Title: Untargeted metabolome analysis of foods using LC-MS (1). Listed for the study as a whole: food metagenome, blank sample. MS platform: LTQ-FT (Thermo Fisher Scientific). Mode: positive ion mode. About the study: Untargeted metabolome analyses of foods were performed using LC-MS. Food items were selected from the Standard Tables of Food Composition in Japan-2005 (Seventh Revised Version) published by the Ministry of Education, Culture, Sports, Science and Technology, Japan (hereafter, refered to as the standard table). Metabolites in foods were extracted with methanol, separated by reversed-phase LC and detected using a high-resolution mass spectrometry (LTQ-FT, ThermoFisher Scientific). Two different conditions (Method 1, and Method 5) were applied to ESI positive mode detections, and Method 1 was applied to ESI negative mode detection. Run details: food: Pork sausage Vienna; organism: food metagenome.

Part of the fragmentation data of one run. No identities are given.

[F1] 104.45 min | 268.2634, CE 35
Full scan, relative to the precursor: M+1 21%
251.257:307 241.224:90 237.827:37 233.218:22 206.959:23 185.049:22 171.171:60 157.060:160 156.060:141 144.829:28 143.105:90 142.165:52 95.999:33 87.026:462 85.913:999 85.011:78 83.866:36

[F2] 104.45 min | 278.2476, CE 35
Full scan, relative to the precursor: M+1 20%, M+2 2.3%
260.286:148 247.729:95 225.180:214 224.210:342 222.226:133 211.133:159 208.162:898 207.100:999 194.060:137 190.118:255 189.185:233 167.014:150 152.043:220 147.030:140 140.055:132 137.163:149 133.129:152 125.135:120 120.114:154 119.032:468 107.969:106 106.912:103 105.045:129 99.013:107 95.938:204 94.996:469 90.984:155 80.992:134

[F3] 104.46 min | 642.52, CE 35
627.288:54 625.613:161 624.695:81 623.891:68 614.329:61 611.424:999 606.483:175 597.477:52 593.258:239 582.472:78 579.288:83 575.261:150 567.379:79 561.536:55 533.586:68 526.910:74 445.101:306 419.066:59 415.254:259 371.158:318 355.125:60 329.376:253 327.152:64 315.223:89 294.676:52 284.962:129 238.944:79 225.198:68

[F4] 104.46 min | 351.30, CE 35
334.328:999 333.216:68

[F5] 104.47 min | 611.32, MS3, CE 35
578.822:967 523.728:396 523.004:999 415.343:276 241.424:304 235.752:631 176.976:210

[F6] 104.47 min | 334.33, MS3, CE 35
292.451:23 263.229:999 245.278:38

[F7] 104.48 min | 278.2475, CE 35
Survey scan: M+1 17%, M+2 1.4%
261.316:211 260.324:415 225.284:539 224.266:602 208.181:994 207.111:999 190.138:208 189.174:387 180.190:142 165.064:143 152.201:174 148.090:184 147.169:186 137.154:176 133.145:448 124.016:228 121.061:188 119.923:122 118.984:208 108.980:184 107.064:233 104.965:223 98.992:240 97.973:744 94.977:380 93.052:122 91.875:137 79.975:116

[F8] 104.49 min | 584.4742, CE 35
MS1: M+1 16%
567.475:999 566.825:180 540.022:22 535.429:49 517.730:30 479.445:51 461.132:31 415.324:24 371.878:72 371.267:50 359.283:21 343.250:34 285.227:51 283.320:24 281.197:28

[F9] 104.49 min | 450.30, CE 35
433.329:172 432.434:130 431.255:75 419.139:157 401.055:95 394.357:634 382.110:588 380.170:109 376.334:126 369.117:90 365.330:862 356.358:225 347.305:268 339.164:87 337.355:999 330.357:226 313.299:116 309.182:200 307.125:114 295.321:77 283.353:84 276.303:226 227.253:81 215.233:122 213.267:109 175.079:367 173.166:98 144.956:77

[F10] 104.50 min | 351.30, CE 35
334.246:999

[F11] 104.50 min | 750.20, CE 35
731.490:781 718.660:288 717.198:443 706.510:492 701.275:999 696.520:305 692.621:585 690.607:657 689.564:538 687.772:253 679.339:246 665.706:265 663.899:973 625.493:465 622.299:567 615.729:503 597.576:589 579.523:310 543.320:408 537.663:251 532.802:280 529.047:280 506.562:407 480.277:288 474.246:296 453.488:401 450.320:282 339.117:460

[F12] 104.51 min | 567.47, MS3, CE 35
549.742:193 548.823:295 523.567:365 522.948:64 479.333:524 467.479:95 432.831:52 371.280:999 353.162:121 329.114:566 327.185:216 309.266:319 286.445:46 285.145:766 283.150:284 265.092:185 240.977:39 239.069:50 222.976:118 221.209:179 177.059:205
